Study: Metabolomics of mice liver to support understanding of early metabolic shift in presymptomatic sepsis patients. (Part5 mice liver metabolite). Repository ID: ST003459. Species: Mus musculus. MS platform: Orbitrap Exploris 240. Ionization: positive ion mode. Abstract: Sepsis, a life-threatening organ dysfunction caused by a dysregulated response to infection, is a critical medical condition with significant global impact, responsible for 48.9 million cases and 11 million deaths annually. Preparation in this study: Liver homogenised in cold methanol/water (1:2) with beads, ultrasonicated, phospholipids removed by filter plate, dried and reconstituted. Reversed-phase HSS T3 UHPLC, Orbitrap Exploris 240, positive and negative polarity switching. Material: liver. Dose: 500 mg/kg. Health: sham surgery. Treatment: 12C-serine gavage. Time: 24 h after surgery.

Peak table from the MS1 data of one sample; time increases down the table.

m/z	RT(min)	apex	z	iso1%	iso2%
132.958	0.20	1.9e6	1	2	1
150.969	0.20	1.1e6	-	-	-
191.972	0.21	3.7e5	-	-	-
117.959	0.22	1.6e6	-	-	-
104.963	0.22	3.5e5	-	-	-
264.873	0.22	3.1e5	-	-	-
263.889	0.22	2.4e5	-	-	-
81.954	0.22	2.1e5	-	-	-
79.956	0.23	5.0e5	-	-	-
96.982	0.23	2.1e5	-	-	-
173.029	0.25	2.2e5	-	-	-
159.013	0.29	7.3e5	-	-	-
431.819	0.37	4.8e5	1	17	18
462.825	0.59	2.7e5	1	18	16
118.086	0.60	8.3e5	-	-	-
118.086	0.70	8.2e5	-	-	-
89.964	0.83	6.7e5	-	-	-
135.969	0.86	4.1e5	-	-	-
176.972	0.86	1.9e5	-	-	-
73.969	0.89	3.0e5	-	-	-
117.959	0.90	1.6e6	1	3	-
305.148	0.91	1.0e6	1	9	38
303.148	0.91	7.1e5	1	12	-
265.145	0.92	7.2e5	1	11	43
293.119	0.92	5.9e5	1	11	55
204.220	0.92	4.2e5	-	-	-
114.091	0.93	2.4e5	-	-	-
72.081	0.95	1.2e6	1	4	-
210.085	0.95	1.9e5	-	-	-
208.087	0.96	4.0e5	-	-	-
75.092	0.96	3.1e5	-	-	-
248.090	0.96	2.7e5	1	8	41
84.960	1.01	1.9e6	-	-	-
119.019	1.01	1.8e6	1	13	15
86.993	1.01	9.7e5	1	11	12
101.008	1.01	8.9e5	1	12	13
105.003	1.01	7.5e5	1	13	14
132.998	1.01	6.7e5	1	3	21
218.984	1.01	5.6e5	1	25	27
216.951	1.01	5.2e5	-	-	-
130.965	1.01	4.6e5	-	-	-
148.977	1.01	3.1e5	-	-	-
102.970	1.01	3.0e5	-	-	-
234.961	1.01	2.9e5	-	-	-
232.923	1.01	2.6e5	1	17	17
114.988	1.01	2.5e5	-	-	-
232.999	1.01	2.5e5	-	-	-
68.982	1.01	2.5e5	-	-	-
151.009	1.01	2.3e5	-	-	-
257.944	1.01	2.1e5	-	-	-
116.986	1.01	2.0e5	-	-	-
248.900	1.01	2.0e5	-	-	-
147.014	1.01	1.9e5	-	-	-
115.087	1.06	1.2e6	-	-	-
70.065	1.06	6.4e5	-	-	-
298.187	1.07	1.6e6	1	12	-
169.095	1.07	1.5e6	-	-	-
191.077	1.07	6.9e5	-	-	-
193.035	1.07	6.8e5	-	-	-
84.081	1.07	4.5e5	-	-	-
155.079	1.07	3.4e5	-	-	-
258.899	1.08	1.5e6	-	-	-
174.896	1.08	1.3e6	-	-	-
180.904	1.08	1.3e6	-	-	-
185.069	1.08	9.1e5	-	-	-
171.053	1.08	8.9e5	-	-	-
158.922	1.08	4.7e5	-	-	-
90.977	1.08	3.3e5	-	-	-
283.019	1.08	3.1e5	-	-	-
224.028	1.08	2.7e5	-	-	-
120.966	1.08	2.6e5	-	-	-
320.975	1.08	2.2e5	-	-	-
102.055	1.08	2.0e5	-	-	-
298.993	1.09	5.9e5	-	-	-
84.911	1.09	3.8e5	-	-	-
156.042	1.09	3.0e5	-	-	-
336.949	1.09	2.6e5	-	-	-
112.896	1.11	1.0e6	-	-	-
234.145	1.11	2.7e5	-	-	-
261.037	1.11	2.5e5	-	-	-
204.134	1.11	2.4e5	-	-	-
76.039	1.12	1.8e6	-	-	-
213.098	1.12	1.2e6	-	-	-
161.128	1.12	8.6e5	-	-	-
303.214	1.12	8.2e5	-	-	-
270.120	1.12	6.4e5	-	-	-
173.021	1.12	4.8e5	-	-	-
98.984	1.12	4.7e5	-	-	-
243.026	1.12	4.5e5	-	-	-
261.156	1.12	4.3e5	-	-	-
134.045	1.13	1.7e6	-	-	-
133.061	1.13	1.5e6	-	-	-
170.092	1.13	1.1e6	-	-	-
189.160	1.13	9.8e5	-	-	-
163.978	1.13	8.1e5	-	-	-
148.004	1.13	6.7e5	-	-	-
157.074	1.13	4.6e5	-	-	-
95.060	1.13	3.7e5	-	-	-
74.024	1.13	3.0e5	-	-	-
87.055	1.13	2.9e5	-	-	-
198.097	1.13	2.9e5	-	-	-
83.060	1.13	2.4e5	-	-	-
251.037	1.14	2.0e6	-	-	-
222.029	1.14	1.2e6	-	-	-
108.011	1.14	9.9e5	-	-	-
275.172	1.14	9.8e5	1	12	-
88.039	1.14	9.2e5	-	-	-
196.968	1.14	4.7e5	-	-	-
116.034	1.14	4.3e5	-	-	-
262.140	1.14	3.8e5	-	-	-
127.022	1.14	2.2e5	-	-	-
86.096	1.15	9.3e5	-	-	-
216.063	1.15	7.3e5	-	-	-
367.139	1.15	6.1e5	-	-	-
206.055	1.15	4.6e5	-	-	-
185.071	1.15	4.5e5	-	-	-
125.000	1.15	4.5e5	-	-	-
193.082	1.15	3.3e5	-	-	-
248.161	1.16	6.2e5	-	-	-
290.100	1.16	3.9e5	-	-	-
175.144	1.16	3.0e5	-	-	-
291.167	1.16	2.2e5	-	-	-
189.980	1.17	7.0e5	-	-	-
163.071	1.17	4.0e5	-	-	-
101.071	1.18	9.0e5	-	-	-
560.079	1.18	5.0e5	1	20	-
170.058	1.18	4.7e5	-	-	-
247.001	1.18	3.8e5	-	-	-
326.108	1.18	2.9e5	-	-	-
248.088	1.18	2.7e5	-	-	-
115.039	1.18	2.0e5	-	-	-
194.058	1.20	1.6e6	-	-	-
185.032	1.20	4.2e5	-	-	-
169.058	1.20	3.8e5	-	-	-
179.055	1.20	3.1e5	-	-	-
74.060	1.21	2.0e6	-	-	-
296.066	1.21	1.5e6	1	11	-
432.222	1.21	8.5e5	-	-	-
332.193	1.21	5.6e5	-	-	-
247.058	1.21	3.3e5	-	-	-
221.077	1.21	2.9e5	-	-	-
121.099	1.21	2.2e5	-	-	-
280.092	1.22	1.3e6	1	10	-
97.028	1.22	1.1e6	-	-	-
116.071	1.22	8.6e5	-	-	-
158.092	1.22	7.9e5	-	-	-
257.124	1.22	7.8e5	-	-	-
204.098	1.22	7.5e5	-	-	-
176.116	1.22	7.2e5	-	-	-
284.135	1.22	6.4e5	-	-	-
177.087	1.22	6.1e5	-	-	-
132.066	1.22	5.3e5	-	-	-
130.098	1.22	4.2e5	-	-	-
191.066	1.22	4.0e5	-	-	-
358.035	1.22	3.6e5	-	-	-
127.039	1.23	1.6e6	-	-	-
162.076	1.23	1.3e6	-	-	-
153.092	1.23	1.1e6	-	-	-
415.053	1.23	7.2e5	-	-	-
355.032	1.23	6.2e5	-	-	-
382.043	1.23	5.9e5	-	-	-
294.148	1.23	5.3e5	-	-	-
154.134	1.23	5.0e5	-	-	-
295.011	1.23	5.0e5	-	-	-
109.028	1.23	4.4e5	-	-	-
271.104	1.23	4.2e5	-	-	-
360.235	1.23	4.1e5	-	-	-
124.087	1.23	3.7e5	-	-	-
305.182	1.23	3.3e5	-	-	-
187.071	1.23	3.0e5	-	-	-
405.051	1.23	2.8e5	-	-	-
294.003	1.23	2.8e5	-	-	-
135.081	1.23	2.3e5	-	-	-
140.143	1.23	2.1e5	-	-	-
280.995	1.24	2.0e6	1	8	12
217.082	1.24	1.9e6	-	-	-
216.098	1.24	1.7e6	-	-	-
207.098	1.24	1.7e6	-	-	-
250.122	1.24	7.1e5	-	-	-
243.109	1.24	4.6e5	-	-	-
244.093	1.24	4.6e5	-	-	-
180.621	1.24	4.6e5	-	-	-
407.075	1.24	4.5e5	-	-	-
69.034	1.24	4.5e5	-	-	-
144.066	1.24	3.8e5	-	-	-
189.087	1.24	3.0e5	-	-	-
391.102	1.24	2.6e5	-	-	-
234.990	1.24	2.2e5	-	-	-
374.130	1.24	1.9e5	-	-	-
160.097	1.25	1.2e6	-	-	-
205.068	1.25	6.5e5	-	-	-
162.112	1.25	4.6e5	-	-	-
285.119	1.25	3.4e5	-	-	-
451.029	1.25	2.5e5	-	-	-
175.058	1.26	9.8e5	-	-	-
289.162	1.26	8.6e5	-	-	-
161.128	1.26	4.9e5	-	-	-
122.027	1.26	4.0e5	-	-	-
144.102	1.26	3.7e5	-	-	-
99.044	1.26	2.7e5	-	-	-
249.072	1.26	2.6e5	-	-	-
153.076	1.26	2.3e5	-	-	-
233.063	1.27	1.4e6	-	-	-
105.104	1.27	8.9e5	-	-	-
249.037	1.27	5.5e5	-	-	-
205.082	1.28	3.6e5	-	-	-
237.181	1.28	3.2e5	-	-	-
156.042	1.28	2.5e5	-	-	-
203.081	1.29	2.0e5	-	-	-
360.150	1.30	7.1e5	-	-	-
166.053	1.30	4.6e5	-	-	-
365.105	1.30	3.3e5	-	-	-
325.113	1.30	2.8e5	-	-	-
176.103	1.30	1.9e5	-	-	-
262.103	1.32	6.5e5	-	-	-
363.235	1.32	4.8e5	-	-	-
210.097	1.32	4.4e5	-	-	-
146.081	1.32	3.9e5	-	-	-
228.108	1.32	3.1e5	-	-	-
173.042	1.33	2.0e6	-	-	-
168.087	1.33	1.0e6	-	-	-
104.071	1.33	6.8e5	-	-	-
186.087	1.33	4.0e5	-	-	-
150.076	1.33	3.4e5	-	-	-
69.045	1.33	2.9e5	-	-	-
132.102	1.33	2.2e5	-	-	-
133.050	1.33	2.1e5	-	-	-
126.055	1.34	2.1e6	-	-	-
260.053	1.34	1.6e6	1	8	6
186.076	1.34	1.4e6	1	8	-
177.087	1.34	1.3e6	-	-	-
222.097	1.34	1.3e6	-	-	-
147.076	1.34	1.1e6	-	-	-
138.055	1.34	4.9e5	-	-	-
168.066	1.34	4.5e5	-	-	-
201.087	1.34	3.8e5	-	-	-
73.969	1.34	3.5e5	-	-	-
159.076	1.34	2.7e5	-	-	-
286.961	1.34	2.0e5	-	-	-
184.073	1.35	4.5e5	-	-	-
370.074	1.36	1.6e6	1	11	-
276.167	1.36	9.6e5	-	-	-
170.092	1.36	9.1e5	-	-	-
90.055	1.36	5.6e5	-	-	-
69.034	1.36	4.5e5	-	-	-
303.177	1.36	2.9e5	-	-	-
86.060	1.37	2.0e6	-	-	-
192.979	1.37	4.6e5	-	-	-
159.051	1.37	3.5e5	-	-	-
290.146	1.37	3.4e5	-	-	-
115.037	1.38	2.8e5	-	-	-
168.044	1.38	2.4e5	-	-	-
202.078	1.39	1.5e6	-	-	-
332.274	1.39	1.1e6	-	-	-
69.137	1.39	1.0e6	-	-	-
172.166	1.39	8.4e5	-	-	-
111.148	1.39	6.3e5	-	-	-
191.102	1.39	6.2e5	-	-	-
203.086	1.39	5.0e5	-	-	-
275.135	1.39	4.2e5	-	-	-
173.092	1.39	2.8e5	-	-	-
102.091	1.40	1.4e6	-	-	-
85.028	1.40	9.7e5	-	-	-
163.109	1.40	7.4e5	-	-	-
248.124	1.40	5.4e5	-	-	-
69.045	1.40	4.8e5	-	-	-
245.077	1.40	3.0e5	-	-	-
188.176	1.42	4.8e5	-	-	-
263.087	1.42	3.4e5	-	-	-
114.091	1.42	2.8e5	-	-	-
560.079	1.42	2.7e5	-	-	-
129.066	1.42	2.1e5	-	-	-
235.092	1.43	5.6e5	-	-	-
177.087	1.43	4.8e5	-	-	-
313.310	1.43	2.2e5	-	-	-
304.162	1.44	2.0e6	1	11	-
76.076	1.44	3.8e5	-	-	-
374.166	1.44	2.7e5	-	-	-
365.105	1.45	2.1e6	1	14	-
278.128	1.45	1.1e6	1	9	-
381.079	1.45	1.1e6	1	12	6
145.050	1.45	5.7e5	-	-	-
163.060	1.45	3.0e5	1	7	-
503.208	1.45	2.4e5	-	-	-
458.187	1.46	1.7e6	1	23	-
161.092	1.46	9.8e5	-	-	-
222.097	1.46	8.4e5	-	-	-
707.221	1.46	7.4e5	1	31	-
221.113	1.46	5.1e5	-	-	-
342.139	1.46	3.7e5	-	-	-
205.082	1.46	3.3e5	-	-	-
443.048	1.46	2.8e5	1	19	14
337.161	1.47	2.0e6	1	12	3
210.089	1.47	6.0e5	-	-	-
215.995	1.47	5.6e5	-	-	-
262.103	1.47	1.9e5	-	-	-
162.076	1.47	1.9e5	-	-	-
132.102	1.48	4.5e5	-	-	-
120.065	1.48	2.9e5	-	-	-
168.066	1.51	1.4e6	-	-	-
586.195	1.51	6.8e5	1	24	-
173.042	1.51	6.3e5	-	-	-
260.053	1.51	6.3e5	-	-	-
168.087	1.51	5.3e5	-	-	-
465.169	1.51	5.1e5	-	-	-
144.066	1.51	4.4e5	-	-	-
150.076	1.51	2.4e5	-	-	-
115.087	1.51	2.2e5	-	-	-
89.964	1.52	5.7e5	-	-	-
335.095	1.52	2.6e5	-	-	-
330.139	1.53	2.4e5	-	-	-
87.055	1.54	3.3e5	-	-	-
345.078	1.54	3.2e5	-	-	-
130.050	1.54	3.1e5	-	-	-
489.115	1.54	2.4e5	-	-	-
177.956	1.54	1.9e5	-	-	-
219.097	1.55	2.1e6	-	-	-
249.108	1.55	1.8e6	-	-	-
218.113	1.55	1.7e6	1	7	4
100.076	1.55	1.6e6	-	-	-
87.044	1.55	1.4e6	-	-	-
244.165	1.55	1.4e6	-	-	-
90.055	1.55	1.3e6	-	-	-
317.193	1.55	1.1e6	-	-	-
200.103	1.55	1.0e6	1	8	-
102.055	1.55	9.2e5	-	-	-
203.103	1.55	8.3e5	-	-	-
263.087	1.55	7.7e5	-	-	-
148.060	1.55	6.5e5	-	-	-
298.151	1.55	6.1e5	-	-	-
162.956	1.55	6.0e5	-	-	-
143.082	1.55	5.9e5	-	-	-
387.144	1.55	5.9e5	-	-	-
161.092	1.55	5.7e5	-	-	-
250.086	1.55	5.7e5	-	-	-
258.109	1.55	5.6e5	-	-	-
157.061	1.55	5.2e5	-	-	-
405.198	1.55	4.8e5	-	-	-
278.128	1.55	4.3e5	-	-	-
267.101	1.55	3.9e5	-	-	-
362.167	1.55	3.8e5	-	-	-
306.130	1.55	3.7e5	-	-	-
73.969	1.55	3.4e5	-	-	-
133.074	1.55	3.3e5	-	-	-
333.188	1.55	3.3e5	-	-	-
289.151	1.55	3.2e5	-	-	-
262.103	1.55	3.2e5	-	-	-
173.092	1.55	3.2e5	-	-	-
304.162	1.55	3.1e5	-	-	-
187.071	1.55	3.0e5	-	-	-
104.071	1.55	2.9e5	-	-	-
255.107	1.55	2.8e5	-	-	-
404.226	1.55	2.7e5	1	13	-
130.086	1.55	2.6e5	-	-	-
227.114	1.55	2.6e5	-	-	-
88.022	1.55	2.3e5	-	-	-
163.940	1.55	2.3e5	-	-	-
172.992	1.55	2.0e5	-	-	-
248.124	1.55	2.0e5	-	-	-
277.089	1.56	3.6e5	-	-	-
244.129	1.56	3.3e5	-	-	-
255.145	1.57	1.6e6	1	11	-
210.061	1.57	1.3e6	-	-	-
215.016	1.57	3.1e5	-	-	-
193.064	1.59	3.3e5	-	-	-
74.096	1.59	3.0e5	-	-	-
210.089	1.60	2.4e5	-	-	-
459.184	1.61	1.7e6	-	-	-
521.106	1.61	9.2e5	1	25	51
252.078	1.61	5.8e5	1	11	-
513.104	1.61	5.4e5	-	-	-
292.018	1.61	3.1e5	1	19	49
302.026	1.61	3.0e5	-	-	-
522.203	1.61	2.7e5	-	-	-
284.015	1.61	2.6e5	-	-	-
268.052	1.61	1.9e5	-	-	-
277.103	1.62	1.2e6	1	10	-
259.092	1.62	8.2e5	1	10	-
116.107	1.64	3.2e5	-	-	-
217.118	1.66	4.9e5	1	9	3
74.096	1.71	1.2e6	1	7	-
248.113	1.72	7.6e5	1	10	-
141.066	1.72	4.4e5	-	-	-
189.123	1.72	3.9e5	1	10	-
80.049	1.73	5.6e5	-	-	-
248.160	1.73	4.9e5	1	10	-
89.964	1.74	6.9e5	-	-	-
264.873	1.74	2.4e5	1	6	11
263.889	1.74	2.0e5	-	-	-
198.087	1.77	1.2e6	1	9	-
80.049	1.77	9.2e5	-	-	-
281.107	1.77	3.6e5	-	-	-
187.108	1.78	1.3e6	1	9	-
232.129	1.78	1.2e6	1	9	2
69.045	1.78	4.3e5	1	5	-
317.193	1.78	3.0e5	1	14	-
147.076	1.78	2.0e5	-	-	-
173.092	1.79	2.4e5	-	-	-
81.053	1.80	8.1e5	1	3	-
253.129	1.82	6.3e5	-	-	-
